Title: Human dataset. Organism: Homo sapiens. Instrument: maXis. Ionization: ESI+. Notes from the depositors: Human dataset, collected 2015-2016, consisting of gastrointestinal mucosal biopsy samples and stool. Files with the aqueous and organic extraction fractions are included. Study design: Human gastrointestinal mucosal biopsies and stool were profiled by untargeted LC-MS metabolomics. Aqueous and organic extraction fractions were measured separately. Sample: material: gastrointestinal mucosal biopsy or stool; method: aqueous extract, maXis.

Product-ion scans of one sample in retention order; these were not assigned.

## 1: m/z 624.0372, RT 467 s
393.9706 / 0.05, 455.9880 / 0.04, 475.9942 / 0.04, 477.9878 / 0.06, 540.0060 / 0.15, 558.0173 / 0.05, 622.0300 / 1.00, 624.0358 / 0.03

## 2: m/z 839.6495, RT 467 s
120.0813 / 0.73, 130.0640 / 0.37, 136.0777 / 1.00, 169.1286 / 0.36, 183.1532 / 0.56, 187.0901 / 0.34, 211.1456 / 0.37, 215.1008 / 0.38, 217.1425 / 0.42, 226.1555 / 0.39, 233.1644 / 0.52, 312.1688 / 0.33, 315.1261 / 0.33, 645.2559 / 0.33

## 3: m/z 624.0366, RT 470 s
331.9552 / 0.03, 393.9702 / 0.05, 455.9904 / 0.04, 475.9928 / 0.04, 477.9892 / 0.08, 540.0052 / 0.17, 558.0181 / 0.05, 622.0303 / 1.00, 624.0323 / 0.03

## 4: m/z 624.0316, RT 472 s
393.9710 / 0.04, 455.9865 / 0.04, 475.9940 / 0.04, 477.9884 / 0.08, 540.0067 / 0.18, 558.0170 / 0.05, 622.0292 / 1.00

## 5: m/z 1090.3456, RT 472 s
120.0809 / 1.00, 129.0999 / 0.34, 138.0550 / 0.52, 172.1142 / 0.41, 173.1316 / 0.35, 181.0616 / 0.42, 185.1325 / 0.49, 204.0852 / 0.55, 284.0672 / 0.39, 302.0824 / 0.59, 320.0874 / 0.42, 415.1684 / 0.89, 484.2456 / 0.32, 644.2684 / 0.38

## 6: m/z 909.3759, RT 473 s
120.0803 / 1.00, 129.1023 / 0.67, 136.0754 / 0.70, 138.0524 / 0.33, 207.1118 / 0.30, 234.1158 / 0.28, 245.0745 / 0.35, 270.1408 / 0.26, 302.0829 / 0.27, 424.2261 / 0.26, 484.2450 / 0.36, 644.2832 / 0.30, 719.8940 / 0.40, 880.5236 / 0.28

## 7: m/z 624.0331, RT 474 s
393.9694 / 0.04, 475.9925 / 0.04, 477.9889 / 0.06, 540.0062 / 0.13, 558.0183 / 0.05, 622.0287 / 1.00

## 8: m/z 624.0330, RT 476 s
331.9540 / 0.03, 393.9711 / 0.06, 413.9757 / 0.04, 415.9687 / 0.03, 455.9879 / 0.04, 475.9928 / 0.04, 477.9874 / 0.09, 540.0052 / 0.18, 558.0145 / 0.06, 622.0291 / 1.00, 624.0300 / 0.03

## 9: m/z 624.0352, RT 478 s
393.9717 / 0.04, 413.9801 / 0.03, 455.9857 / 0.04, 475.9941 / 0.04, 477.9889 / 0.08, 540.0056 / 0.16, 558.0143 / 0.06, 622.0295 / 1.00

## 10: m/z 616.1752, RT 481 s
102.0637 / 0.05, 112.0473 / 0.04, 330.9637 / 0.04, 342.6624 / 0.04, 555.1644 / 0.06, 555.6828 / 0.04, 556.1609 / 0.07, 557.1635 / 0.37, 558.1680 / 0.13, 558.2283 / 0.05, 559.1531 / 0.05, 559.2402 / 0.04, 614.1860 / 0.12, 616.1764 / 1.00

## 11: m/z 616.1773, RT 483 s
135.0324 / 0.05, 152.0649 / 0.08, 192.0645 / 0.06, 312.0441 / 0.07, 404.4916 / 0.05, 482.1491 / 0.05, 498.1522 / 0.10, 541.5901 / 0.05, 555.1804 / 0.05, 557.1614 / 0.42, 558.1652 / 0.15, 559.1649 / 0.10, 614.1806 / 0.10, 616.1771 / 1.00

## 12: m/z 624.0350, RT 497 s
393.9697 / 0.05, 415.9717 / 0.04, 455.9878 / 0.03, 475.9925 / 0.04, 477.9904 / 0.07, 540.0063 / 0.17, 558.0167 / 0.06, 622.0288 / 1.00, 624.0329 / 0.03

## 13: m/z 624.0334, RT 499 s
393.9698 / 0.05, 455.9861 / 0.04, 475.9914 / 0.04, 477.9894 / 0.06, 540.0065 / 0.17, 558.0173 / 0.07, 622.0292 / 1.00

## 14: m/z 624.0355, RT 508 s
393.9691 / 0.05, 413.9748 / 0.03, 415.9703 / 0.03, 455.9863 / 0.04, 475.9911 / 0.04, 477.9909 / 0.07, 540.0034 / 0.15, 541.0060 / 0.03, 558.0176 / 0.08, 622.0294 / 1.00

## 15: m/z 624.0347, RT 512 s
393.9707 / 0.04, 455.9857 / 0.03, 475.9926 / 0.04, 477.9903 / 0.07, 540.0054 / 0.15, 558.0169 / 0.05, 622.0303 / 1.00

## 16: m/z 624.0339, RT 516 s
393.9698 / 0.05, 455.9874 / 0.06, 475.9901 / 0.03, 477.9870 / 0.07, 540.0037 / 0.17, 558.0176 / 0.05, 622.0291 / 1.00, 624.0325 / 0.04

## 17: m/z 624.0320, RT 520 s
393.9728 / 0.05, 413.9757 / 0.03, 455.9871 / 0.04, 475.9911 / 0.05, 477.9894 / 0.06, 540.0068 / 0.17, 541.0089 / 0.04, 558.0150 / 0.06, 622.0293 / 1.00

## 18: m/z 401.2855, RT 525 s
113.9627 / 0.12, 115.9614 / 0.20, 117.9583 / 0.11, 119.0951 / 0.09, 161.9690 / 0.12, 289.9862 / 0.08, 296.2975 / 0.13, 296.3300 / 0.07, 297.3015 / 0.08, 309.9615 / 0.08, 327.0014 / 0.09, 351.9691 / 0.09, 397.9597 / 0.14, 401.2868 / 1.00

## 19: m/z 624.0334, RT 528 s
393.9690 / 0.04, 415.9716 / 0.04, 475.9949 / 0.04, 477.9895 / 0.08, 540.0067 / 0.16, 558.0160 / 0.06, 622.0295 / 1.00

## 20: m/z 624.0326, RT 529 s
393.9722 / 0.04, 415.9719 / 0.04, 455.9830 / 0.03, 475.9901 / 0.05, 477.9890 / 0.07, 540.0059 / 0.14, 558.0162 / 0.05, 622.0301 / 1.00, 624.0315 / 0.03

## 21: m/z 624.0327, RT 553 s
331.9527 / 0.03, 393.9706 / 0.04, 415.9753 / 0.03, 455.9901 / 0.03, 475.9935 / 0.04, 477.9886 / 0.07, 540.0058 / 0.18, 558.0200 / 0.06, 622.0292 / 1.00

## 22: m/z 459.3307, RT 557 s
164.9986 / 0.10, 201.9967 / 0.10, 210.9678 / 0.10, 211.9476 / 0.10, 257.0676 / 0.12, 274.9378 / 0.10, 282.1465 / 0.10, 305.9991 / 0.10, 318.1942 / 0.10, 329.9522 / 0.10, 343.2884 / 0.11, 345.2099 / 0.10, 381.0663 / 0.11, 459.3306 / 1.00

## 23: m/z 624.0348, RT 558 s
393.9726 / 0.05, 413.9746 / 0.03, 455.9857 / 0.04, 475.9919 / 0.04, 477.9905 / 0.08, 540.0060 / 0.15, 558.0172 / 0.07, 622.0286 / 1.00

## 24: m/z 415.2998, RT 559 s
135.0850 / 0.14, 161.1429 / 0.11, 163.0283 / 0.12, 177.1353 / 0.11, 184.0777 / 0.10, 204.0074 / 0.11, 212.1097 / 0.11, 233.9789 / 0.12, 240.0040 / 0.12, 246.9828 / 0.10, 295.2533 / 0.11, 327.8253 / 0.10, 393.1466 / 0.13, 415.3004 / 1.00

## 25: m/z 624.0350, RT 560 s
393.9687 / 0.04, 455.9853 / 0.04, 477.9867 / 0.07, 540.0039 / 0.13, 541.0062 / 0.04, 558.0182 / 0.06, 622.0286 / 1.00, 624.0333 / 0.03

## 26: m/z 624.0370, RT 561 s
393.9712 / 0.04, 455.9872 / 0.04, 475.9919 / 0.04, 477.9897 / 0.07, 540.0057 / 0.17, 558.0142 / 0.06, 622.0292 / 1.00, 624.0291 / 0.04

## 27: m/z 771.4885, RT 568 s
129.1001 / 0.24, 163.1552 / 0.16, 183.1122 / 0.22, 184.0751 / 0.16, 221.1346 / 0.15, 259.1607 / 0.15, 342.6773 / 0.15, 373.4144 / 0.15, 489.2148 / 0.16, 505.1927 / 0.17, 516.2935 / 0.15, 612.2906 / 0.20, 656.2066 / 0.15, 771.4864 / 1.00

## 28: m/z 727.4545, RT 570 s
168.1488 / 0.11, 172.0687 / 0.11, 203.1026 / 0.11, 213.0918 / 0.10, 293.1733 / 0.10, 310.0385 / 0.10, 340.8653 / 0.10, 356.1416 / 0.10, 360.1403 / 0.11, 485.2831 / 0.10, 587.2696 / 0.11, 600.4352 / 0.10, 725.4883 / 0.10, 727.4564 / 1.00

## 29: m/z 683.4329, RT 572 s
123.0450 / 0.09, 129.0997 / 0.09, 167.1244 / 0.09, 169.0909 / 0.10, 227.1066 / 0.10, 299.2626 / 0.10, 332.1941 / 0.12, 497.1422 / 0.09, 502.8224 / 0.09, 544.2666 / 0.10, 576.1994 / 0.10, 579.0172 / 0.12, 622.0238 / 0.15, 683.4299 / 1.00

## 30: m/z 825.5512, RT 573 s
47.9150 / 0.09, 120.0824 / 0.21, 129.1061 / 0.13, 136.0766 / 0.12, 152.1379 / 0.10, 155.0885 / 0.12, 211.1422 / 0.10, 351.1773 / 0.10, 509.8360 / 0.12, 550.6381 / 0.10, 553.7863 / 0.10, 662.9034 / 0.12, 764.4553 / 0.10, 825.5522 / 1.00
